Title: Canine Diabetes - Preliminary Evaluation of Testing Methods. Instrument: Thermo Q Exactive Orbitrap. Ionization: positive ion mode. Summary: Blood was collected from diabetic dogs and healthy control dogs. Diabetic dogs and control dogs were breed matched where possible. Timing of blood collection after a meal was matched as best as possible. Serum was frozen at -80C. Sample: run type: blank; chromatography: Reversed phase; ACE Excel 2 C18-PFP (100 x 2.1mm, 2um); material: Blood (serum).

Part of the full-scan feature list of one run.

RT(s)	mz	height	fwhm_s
508	83.517	2.4e5	2
509	82.022	5.8e5	4
509	155.036	9.6e4	3
509	229.140	2.4e5	8
509	207.159	2.4e5	9
510	102.008	2.3e5	3
510	82.019	1.1e5	2
510	359.075	1.1e5	3
510	201.050	1.1e5	2
511	256.078	6.7e5	1
511	213.018	5.0e5	2
511	313.070	4.3e5	2
511	79.018	3.3e5	3
511	459.256	3.2e5	2
511	141.532	2.8e5	2
511	505.133	2.7e5	1
511	318.049	2.6e5	2
511	385.219	2.4e5	1
511	221.998	1.7e5	2
511	158.526	1.6e5	2
511	405.080	1.5e5	2
511	143.106	1.3e5	6
511	135.042	8.8e4	2
511	170.034	6.5e5	2
511	228.990	3.0e5	2
511	74.023	2.6e5	2
511	257.007	2.6e5	2
511	254.044	2.2e5	2
511	83.517	2.2e5	2
511	329.042	2.0e5	2
511	305.029	1.8e5	1
511	175.013	1.6e5	2
511	138.514	1.6e5	2
511	354.096	1.5e5	2
511	119.089	1.4e5	3
511	139.075	1.3e5	7
511	278.060	1.3e5	3
511	298.034	1.1e5	2
511	140.010	1.0e5	17
511	148.039	1.5e5	2
511	130.024	1.3e5	2
511	107.013	1.0e5	2
511	129.509	9.0e4	2
511	283.114	3.9e5	2
511	306.190	2.4e5	2
511	278.159	1.5e5	2
511	329.156	1.1e5	2
511	341.156	1.0e5	2
512	363.237	1.7e5	2
512	285.130	1.1e5	2
512	82.022	6.6e5	3
512	91.504	1.1e5	22
513	102.006	2.9e5	3
513	83.517	2.5e5	2
513	101.925	1.0e5	5
513	79.018	3.7e5	2
513	90.507	1.8e5	3
513	102.142	1.5e5	2
513	73.532	1.3e5	3
513	95.044	2.3e5	4
514	157.086	3.7e5	3
514	168.565	1.5e5	3
514	83.517	2.3e5	2
514	175.096	1.9e5	3
514	213.112	1.3e5	3
514	148.553	1.1e5	3
514	88.076	2.3e5	24
514	235.093	1.4e5	3
515	142.122	1.1e5	3
515	90.507	1.9e5	1
516	82.022	5.9e5	3
516	313.161	1.4e5	2
516	295.114	1.3e5	2
516	73.532	1.3e5	4
516	90.507	1.8e5	1
516	88.509	9.6e4	18
517	83.517	2.5e5	4
517	77.999	1.6e5	11
517	79.018	3.4e5	4
517	120.044	2.1e5	3
517	138.055	2.2e5	3
517	84.959	1.8e5	84
518	82.022	6.3e5	4
518	102.062	2.3e5	3
518	363.237	2.6e5	2
518	221.609	1.4e5	2
519	271.115	3.8e5	2
519	102.007	2.9e5	8
519	123.080	1.1e5	10
519	88.509	9.2e4	3
520	255.943	1.1e5	87
520	79.018	3.4e5	2
520	83.517	2.5e5	2
520	90.548	1.2e5	45
521	164.558	3.3e5	2
521	102.061	3.1e5	44
521	329.156	1.8e5	3
521	153.050	1.0e5	2
521	82.518	8.8e4	17
521	90.507	1.9e5	2
521	82.019	1.3e5	1
521	230.091	1.1e5	2
521	95.044	2.3e5	5
521	283.114	1.6e5	2
522	79.018	3.4e5	3
522	73.532	1.4e5	1
522	88.509	1.1e5	10
522	363.237	6.5e5	3
522	221.609	3.8e5	2
522	385.219	9.2e4	3
522	201.096	1.6e5	2
523	90.507	1.9e5	1
523	241.104	1.3e5	2
523	82.019	1.2e5	4
524	82.022	6.3e5	3
524	169.086	3.1e5	3
524	91.504	1.0e5	2
524	95.044	2.4e5	1
524	109.065	1.2e5	3
524	73.532	1.4e5	2
525	90.507	2.2e5	5
525	82.022	5.4e5	1
525	79.018	3.7e5	3
526	111.080	2.8e5	3
526	130.562	2.4e5	3
526	153.091	1.9e5	3
526	77.999	1.6e5	5
526	188.128	1.4e5	2
526	146.054	1.0e5	2
526	89.060	4.6e5	2
526	171.101	3.4e5	3
526	208.190	3.1e5	4
526	121.557	2.4e5	3
526	83.517	2.2e5	1
526	125.096	1.3e5	3
526	73.532	1.3e5	2
526	130.086	1.7e5	3
526	142.572	1.4e5	3
526	194.175	1.3e5	4
526	167.557	1.3e5	4
526	95.044	2.6e5	2
526	208.096	1.8e5	2
526	101.096	1.2e5	3
526	142.122	2.0e5	3
526	247.084	1.3e5	3
527	217.133	1.1e5	3
527	102.006	2.9e5	7
527	73.532	1.4e5	2
527	90.503	9.6e4	6
527	82.022	6.4e5	2
528	83.517	2.2e5	1
528	91.504	9.1e4	3
528	77.999	1.5e5	8
529	90.507	2.0e5	2
529	140.054	1.6e5	18
529	183.101	1.1e5	3
529	329.156	2.2e5	2
529	79.018	2.8e5	1
530	313.162	1.1e5	3
530	73.532	1.4e5	2
530	102.007	3.0e5	9
530	95.044	2.7e5	9
530	197.115	1.1e5	5
530	99.014	2.5e5	4
530	182.190	9.9e4	3
531	83.517	2.4e5	2
531	285.130	1.1e5	3
531	82.022	6.6e5	4
531	251.125	1.8e5	5
531	211.132	9.8e4	2
531	202.143	9.6e4	2
532	146.054	9.3e4	2
532	125.096	1.3e5	3
532	179.063	3.3e5	3
532	83.517	2.1e5	1
532	220.115	1.6e5	2
532	88.509	9.3e4	2
532	90.507	1.9e5	3
533	245.138	3.0e5	2
533	82.022	5.6e5	1
533	79.018	3.0e5	3
533	171.564	1.5e5	2
533	90.507	1.7e5	1
533	73.532	1.4e5	2
533	88.509	1.0e5	8
534	186.018	1.8e5	88
535	217.106	6.2e5	3
535	341.156	9.2e4	3
535	234.133	2.0e5	2
535	169.057	1.4e5	3
535	345.226	1.0e5	2
535	271.114	4.2e5	3
535	83.517	2.5e5	5
535	363.237	1.9e5	3
535	201.096	1.0e5	2
535	91.504	1.0e5	4
535	90.550	8.8e4	11
535	221.609	9.4e4	3
536	253.177	2.3e5	2
536	82.019	1.6e5	4
